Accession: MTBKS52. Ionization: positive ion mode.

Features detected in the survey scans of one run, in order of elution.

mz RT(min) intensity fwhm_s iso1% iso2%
118.946 0.13 1.7e1 7 - -
186.962 0.18 3.5e1 3 - -
154.972 0.18 1.5e1 4 - -
143.964 0.19 2.7e1 6 - -
135.949 0.19 1.6e1 8 - -
107.956 0.22 1.6e1 13 - -
186.957 0.24 3.3e1 4 - -
139.970 0.27 2.1e1 5 - -
182.973 0.29 2.2e1 6 - -
186.953 0.31 3.4e1 3 - -
163.944 0.31 1.5e1 6 - -
117.939 0.32 2.7e1 4 - -
143.961 0.33 2.7e1 5 - -
135.945 0.39 1.5e1 8 - -
186.954 0.40 3.3e1 4 - -
143.964 0.40 3.0e1 12 - -
258.875 0.41 1.7e1 4 - -
186.958 0.42 3.9e1 11 - -
143.959 0.43 2.9e1 4 - -
117.940 0.43 2.7e1 8 - -
158.003 0.47 1.9e1 3 - -
142.961 0.47 1.8e1 5 - -
114.971 0.47 1.5e1 8 - -
241.878 0.47 1.5e1 5 - -
130.971 0.51 7.1e1 31 - -
258.879 0.52 2.1e1 3 - -
142.964 0.52 2.1e1 4 - -
145.933 0.55 3.2e1 11 - -
118.946 0.56 1.7e1 5 - -
241.888 0.58 2.3e1 7 - -
128.955 0.60 4.3e1 8 - -
114.973 0.60 1.4e1 4 - -
142.972 0.63 2.0e1 4 - -
143.962 0.65 3.1e1 7 - -
130.970 0.66 6.4e1 10 - -
146.166 0.68 4.8e1 7 - -
270.939 0.70 8.5e1 3 - -
416.848 0.70 8.0e1 4 - -
525.875 0.71 8.2e1 4 - -
450.885 0.71 7.2e1 3 - -
296.931 0.71 7.1e1 3 - -
757.784 0.71 5.6e1 2 - -
301.890 0.71 5.3e1 4 - -
497.877 0.71 5.1e1 4 - -
785.756 0.71 5.0e1 3 - -
585.846 0.71 4.9e1 3 - -
451.877 0.71 4.7e1 4 - -
133.002 0.71 3.8e1 4 - -
568.802 0.71 3.3e1 4 - -
152.039 0.71 3.3e1 4 - -
222.902 0.71 3.2e1 4 - -
900.699 0.71 3.1e1 3 - -
816.729 0.71 2.6e1 3 - -
813.267 0.71 2.2e1 3 - -
1129.663 0.71 1.4e1 3 - -
674.775 0.72 8.0e1 3 - -
528.851 0.72 7.9e1 3 - -
611.848 0.72 7.7e1 4 - -
557.820 0.72 7.5e1 4 - -
610.842 0.72 7.3e1 3 - -
411.900 0.72 6.9e1 3 - -
452.877 0.72 6.8e1 3 - -
496.873 0.72 5.9e1 3 - -
110.268 0.72 5.8e1 3 - -
615.815 0.72 5.3e1 4 - -
442.850 0.72 5.2e1 3 - -
110.322 0.72 5.0e1 3 - -
232.924 0.72 4.9e1 3 - -
117.953 0.72 4.4e1 3 - -
115.995 0.72 4.1e1 4 - -
872.752 0.72 3.8e1 4 - -
233.924 0.72 3.3e1 2 - -
569.819 0.72 3.0e1 3 - -
538.850 0.72 2.9e1 3 - -
843.754 0.72 2.8e1 3 - -
637.759 0.72 2.5e1 4 - -
468.888 0.72 2.3e1 3 - -
871.233 0.72 2.3e1 2 - -
956.725 0.72 2.1e1 4 - -
300.891 0.73 6.7e1 4 - -
129.040 0.73 6.3e1 4 - -
453.873 0.73 4.4e1 4 - -
784.766 0.73 4.1e1 4 - -
500.853 0.73 3.8e1 3 - -
636.768 0.73 2.6e1 3 - -
770.772 0.73 2.1e1 3 - -
939.687 0.73 1.7e1 4 - -
1000.199 0.73 1.4e1 3 - -
100.032 0.74 5.9e1 3 - -
113.973 0.74 3.8e1 3 - -
116.993 0.74 3.6e1 4 - -
271.936 0.74 3.6e1 3 - -
141.965 0.74 8.6e1 4 - -
571.806 0.74 1.8e1 3 - -
444.771 0.78 6.1e1 2 - -
190.912 0.79 8.2e1 3 - -
1220.258 0.79 8.4e1 3 - -
1150.267 0.79 6.6e1 2 - -
860.491 0.79 4.7e1 3 - -
1176.286 0.80 6.2e1 3 - -
133.064 0.85 5.5e1 3 - -
120.069 0.85 4.8e1 7 - -
446.728 0.85 3.8e1 4 - -
322.962 0.85 3.6e1 4 - -
252.966 0.86 6.8e1 3 - -
298.980 0.87 4.6e1 3 - -
388.891 0.87 3.5e1 3 - -
513.089 0.90 5.5e1 3 - -
427.072 0.91 6.0e1 3 - -
134.050 0.92 6.5e1 11 - -
441.071 0.92 4.7e1 3 - -
219.097 0.93 8.4e1 3 - -
112.056 0.93 7.4e1 2 - -
1189.338 0.93 5.9e1 3 - -
475.150 0.93 4.1e1 3 - -
1229.277 0.93 2.0e1 2 - -
106.056 0.93 1.9e1 9 - -
307.067 0.94 8.7e1 4 - -
136.066 0.94 8.3e1 2 - -
1066.242 0.94 7.6e1 3 - -
337.075 0.94 6.9e1 3 - -
690.137 0.94 6.4e1 2 - -
174.077 0.94 6.1e1 2 - -
526.134 0.94 3.8e1 2 - -
175.114 0.94 3.6e1 6 - -
477.137 0.94 2.8e1 3 - -
576.064 0.95 8.4e1 3 - -
613.116 0.95 8.0e1 4 - -
322.073 0.95 7.0e1 3 - -
645.125 0.95 5.6e1 3 - -
797.077 0.96 7.2e1 4 - -
396.016 0.96 6.1e1 5 - -
455.086 0.96 5.9e1 2 - -
247.037 0.96 5.3e1 5 - -
499.085 0.96 3.7e1 5 - -
185.006 0.96 5.9e1 3 - -
805.125 0.96 5.4e1 4 - -
1239.102 0.96 3.5e1 6 - -
897.012 0.96 3.2e1 4 - -
219.023 0.96 2.0e1 3 - -
585.072 0.98 6.4e1 4 - -
965.094 0.98 3.3e1 4 - -
113.030 0.98 2.6e1 4 - -
304.147 0.98 2.4e1 4 - -
1220.971 0.98 1.7e1 4 - -
169.013 0.99 6.7e1 5 - -
861.049 0.99 2.4e1 4 - -
565.018 0.99 1.9e1 5 - -
175.117 1.00 2.0e1 3 - -
456.992 1.00 1.7e1 4 - -
305.126 1.01 2.1e1 5 - -
264.011 1.02 2.5e1 6 - -
518.972 1.03 3.1e1 5 - -
553.041 1.03 2.2e1 3 - -
104.076 1.04 1.8e1 6 - -
396.014 1.05 5.9e1 10 - -
490.156 1.05 4.5e1 6 - -
463.035 1.05 3.1e1 7 - -
275.984 1.07 6.2e1 7 - -
219.025 1.07 2.6e1 3 - -
777.063 1.09 1.6e1 4 - -
141.959 1.10 2.2e1 6 - -
128.953 1.11 1.5e1 4 - -
205.950 1.12 3.2e1 8 - -
189.040 1.12 1.9e1 4 - -
321.953 1.15 3.3e1 3 - -
738.098 1.17 1.6e1 8 - -
165.057 1.18 2.1e1 6 - -
133.062 1.18 1.5e1 5 - -
148.060 1.18 7.5e1 5 - -
147.076 1.19 3.2e1 8 - -
230.993 1.19 2.8e1 6 - -
113.968 1.19 2.3e1 4 - -
543.100 1.20 7.2e1 4 - -
129.023 1.20 2.4e1 3 - -
134.049 1.20 1.8e1 4 - -
158.963 1.21 2.0e1 4 - -
361.932 1.21 1.5e1 3 - -
275.985 1.22 5.0e1 12 - -
588.025 1.22 1.7e1 6 - -
325.029 1.23 4.2e1 4 - -
165.054 1.23 2.2e1 8 - -
113.970 1.23 2.1e1 5 - -
365.091 1.24 4.4e1 6 - -
123.053 1.24 2.4e1 4 - -
490.145 1.25 1.5e1 4 - -
169.006 1.25 1.4e1 4 - -
397.033 1.26 2.2e1 4 - -
139.001 1.27 2.7e1 8 - -
127.041 1.29 2.3e1 7 - -
247.032 1.29 2.0e1 3 - -
113.963 1.29 1.8e1 3 - -
129.024 1.29 3.4e1 4 - -
514.098 1.30 5.8e1 3 - -
152.061 1.30 5.1e1 4 - -
460.177 1.31 5.2e1 4 - -
152.058 1.32 7.0e1 4 - -
130.092 1.32 4.7e1 3 - -
101.032 1.32 2.8e1 4 - -
136.065 1.33 9.2e1 3 - -
112.055 1.33 4.9e1 2 - -
246.139 1.33 2.5e1 2 - -
115.048 1.33 1.9e1 4 - -
158.964 1.34 2.7e1 11 - -
440.003 1.34 1.8e1 6 - -
139.004 1.35 4.9e1 4 - -
113.970 1.36 2.4e1 6 - -
127.044 1.36 1.9e1 6 - -
437.952 1.37 3.1e1 4 - -
130.969 1.37 2.2e1 3 - -
115.044 1.37 1.9e1 5 - -
102.061 1.37 1.4e1 3 - -
157.016 1.38 3.2e1 8 - -
263.953 1.38 2.2e1 5 - -
273.939 1.38 1.7e1 4 - -
104.111 1.40 3.9e1 4 - -
435.940 1.41 3.8e1 6 - -
262.998 1.41 3.0e1 2 - -
151.059 1.41 2.1e1 5 - -
130.973 1.42 1.9e1 4 - -
287.958 1.42 1.7e1 6 - -
104.062 1.43 4.3e1 8 - -
269.959 1.43 3.4e1 7 - -
419.941 1.44 6.5e1 7 - -
104.057 1.44 3.9e1 6 - -
433.955 1.44 2.5e1 5 - -
285.948 1.44 2.3e1 6 - -
453.946 1.45 2.6e1 8 - -
461.948 1.48 9.2e1 2 - -
227.016 1.48 8.1e1 3 - -
244.988 1.48 5.3e1 3 - -
447.938 1.48 2.2e1 6 - -
125.027 1.49 9.0e1 4 - -
227.011 1.49 8.5e1 5 - -
222.057 1.49 8.4e1 4 - -
461.953 1.49 7.7e1 4 - -
243.984 1.49 4.2e1 4 - -
123.015 1.49 3.8e1 4 - -
143.036 1.50 8.0e1 5 - -
228.045 1.50 7.4e1 3 - -
439.967 1.50 6.7e1 4 - -
277.028 1.50 3.5e1 4 - -
431.929 1.50 3.1e1 2 - -
440.961 1.51 9.3e1 3 - -
147.032 1.51 4.2e1 4 - -
682.862 1.51 2.7e1 3 - -
409.001 1.51 9.0e1 4 - -
111.012 1.51 7.7e1 4 - -
338.075 1.51 7.6e1 4 - -
230.987 1.51 7.3e1 3 - -
157.017 1.51 6.5e1 5 - -
391.967 1.51 4.3e1 5 - -
248.032 1.51 3.7e1 3 - -
175.023 1.51 3.4e1 10 - -
673.128 1.52 8.1e1 4 - -
215.012 1.52 5.1e1 4 - -
189.120 1.52 4.7e1 4 - -
406.129 1.52 4.3e1 5 - -
433.956 1.52 2.8e1 4 - -
175.112 1.52 2.2e1 7 - -
335.938 1.53 4.1e1 4 - -
201.956 1.53 2.9e1 6 - -
589.032 1.53 2.7e1 7 - -
391.001 1.53 2.1e1 4 - -
229.150 1.54 7.1e1 3 - -
104.114 1.54 2.5e1 3 - -
130.973 1.56 3.7e1 9 - -
104.111 1.56 2.4e1 4 - -
141.965 1.58 5.2e1 5 - -
157.012 1.58 1.7e1 2 - -
130.053 1.59 7.3e1 13 - -
114.979 1.59 1.6e1 3 - -
256.952 1.61 1.4e1 7 - -
141.961 1.62 6.7e1 8 - -
256.124 1.62 3.3e1 2 - -
148.064 1.62 2.0e1 11 - -
127.041 1.62 1.9e1 10 - -
330.038 1.63 1.6e1 2 - -
158.965 1.65 4.7e1 9 - -
104.114 1.65 2.1e1 17 - -
228.963 1.66 4.9e1 5 - -
124.052 1.67 2.4e1 5 - -
143.957 1.67 2.1e1 5 - -
170.083 1.67 2.1e1 3 - -
229.149 1.67 3.0e1 4 - -
330.045 1.68 2.6e1 3 - -
104.110 1.69 1.9e1 9 - -
143.038 1.69 1.6e1 7 - -
128.955 1.72 3.8e1 14 - -
166.061 1.73 3.6e1 8 - -
381.061 1.73 2.3e1 5 - -
158.964 1.74 5.1e1 14 - -
114.972 1.74 1.5e1 6 - -
121.069 1.75 2.1e1 6 - -
127.045 1.76 2.0e1 8 - -
143.961 1.77 2.3e1 3 - -
141.962 1.78 8.3e1 13 - -
166.058 1.78 4.4e1 4 - -
147.044 1.78 1.7e1 8 - -
130.054 1.80 7.3e1 4 - -
696.034 1.80 4.5e1 3 - -
385.073 1.80 4.2e1 3 - -
538.089 1.80 3.5e1 4 - -
313.558 1.80 1.4e1 6 - -
514.101 1.81 8.7e1 3 - -
130.052 1.81 6.5e1 6 - -
635.165 1.83 1.5e1 4 - -
128.958 1.84 3.8e1 6 - -
816.211 1.84 3.0e1 5 - -
148.057 1.84 2.1e1 4 - -
229.152 1.85 8.8e1 5 - -
283.121 1.86 1.4e1 4 - -
205.033 1.87 4.5e1 10 - -
261.002 1.87 3.3e1 4 - -
166.061 1.88 7.5e1 6 - -
189.955 1.88 5.3e1 5 - -
666.025 1.88 4.2e1 3 68 -
213.982 1.88 3.4e1 5 - -
381.067 1.88 1.9e1 5 - -
269.155 1.89 8.1e1 4 - -
241.151 1.89 6.7e1 8 20 -
219.131 1.89 5.6e1 6 - -
355.056 1.89 5.2e1 3 - -
290.972 1.89 4.7e1 5 - -
615.119 1.89 4.6e1 3 - -
538.099 1.89 4.1e1 6 - -
298.564 1.89 2.2e1 3 - -
152.057 1.89 7.2e1 5 - -
308.074 1.89 7.0e1 3 10 -
217.955 1.89 4.1e1 6 - -
275.007 1.90 3.5e1 5 - -
328.139 1.90 2.9e1 2 - -
279.092 1.90 2.7e1 4 - -
221.091 1.90 2.2e1 4 - -
145.018 1.90 1.8e1 5 - -
219.042 1.91 2.0e1 5 - -
169.013 1.93 4.7e1 5 - -
142.054 1.94 1.5e1 5 - -
260.155 1.97 5.4e1 6 - -
121.069 1.99 2.4e1 6 - -
229.149 2.00 5.8e1 7 - -
219.130 2.00 5.7e1 5 - -
247.125 2.00 4.5e1 8 - -
130.971 2.01 3.9e1 10 - -
116.076 2.03 4.1e1 5 - -
447.172 2.04 2.7e1 5 - -
186.955 2.04 1.7e1 4 - -
193.126 2.04 1.6e1 4 - -
474.192 2.05 2.4e1 5 - -
137.046 2.05 1.5e1 4 - -
114.976 2.08 1.6e1 6 - -
322.068 2.08 1.5e1 2 - -
171.111 2.09 1.6e1 3 - -
158.964 2.11 7.8e1 10 - -
128.956 2.11 4.2e1 13 - -
171.027 2.12 4.8e1 3 - -
184.059 2.12 3.4e1 4 - -
158.005 2.13 2.3e1 2 - -
186.959 2.14 2.4e1 10 - -
384.005 2.16 3.1e1 5 - -
478.085 2.17 4.1e1 4 - -
123.050 2.17 1.8e1 4 - -
141.961 2.18 6.3e1 9 - -
481.083 2.18 4.8e1 4 - -
574.093 2.18 3.1e1 6 - -
115.969 2.19 1.5e1 5 - -
203.079 2.20 3.0e1 4 - -
111.028 2.20 1.4e1 4 - -
568.103 2.21 9.0e1 4 28 16
114.979 2.21 1.5e1 3 - -
158.002 2.24 2.3e1 7 - -
130.012 2.24 1.7e1 5 - -
269.102 2.25 3.6e1 5 - -
306.028 2.25 3.3e1 3 - -
203.139 2.27 9.2e1 2 - -
351.091 2.27 4.3e1 4 - -
111.025 2.27 1.6e1 3 - -
296.111 2.27 3.8e1 4 - -
156.971 2.28 1.4e1 10 - -
140.052 2.29 2.8e1 3 - -
347.180 2.30 2.8e1 3 - -
253.115 2.30 2.1e1 4 - -
114.974 2.30 1.6e1 4 - -
166.086 2.30 1.6e1 5 - -
130.970 2.31 6.4e1 17 - -
141.963 2.33 6.7e1 12 - -
283.124 2.33 4.8e1 6 - -
203.050 2.35 1.8e1 3 - -
111.022 2.35 1.6e1 4 - -
374.095 2.36 4.7e1 4 - -
215.138 2.37 4.4e1 7 - -
162.022 2.37 2.0e1 4 - -
130.973 2.38 6.3e1 5 - -
243.045 2.38 2.3e1 3 - -
179.048 2.38 5.3e1 7 - -
217.151 2.39 8.5e1 2 - -
171.032 2.40 1.5e1 5 - -
305.110 2.42 5.9e1 3 - -
321.086 2.43 5.9e1 3 - -
121.091 2.43 2.4e1 4 - -
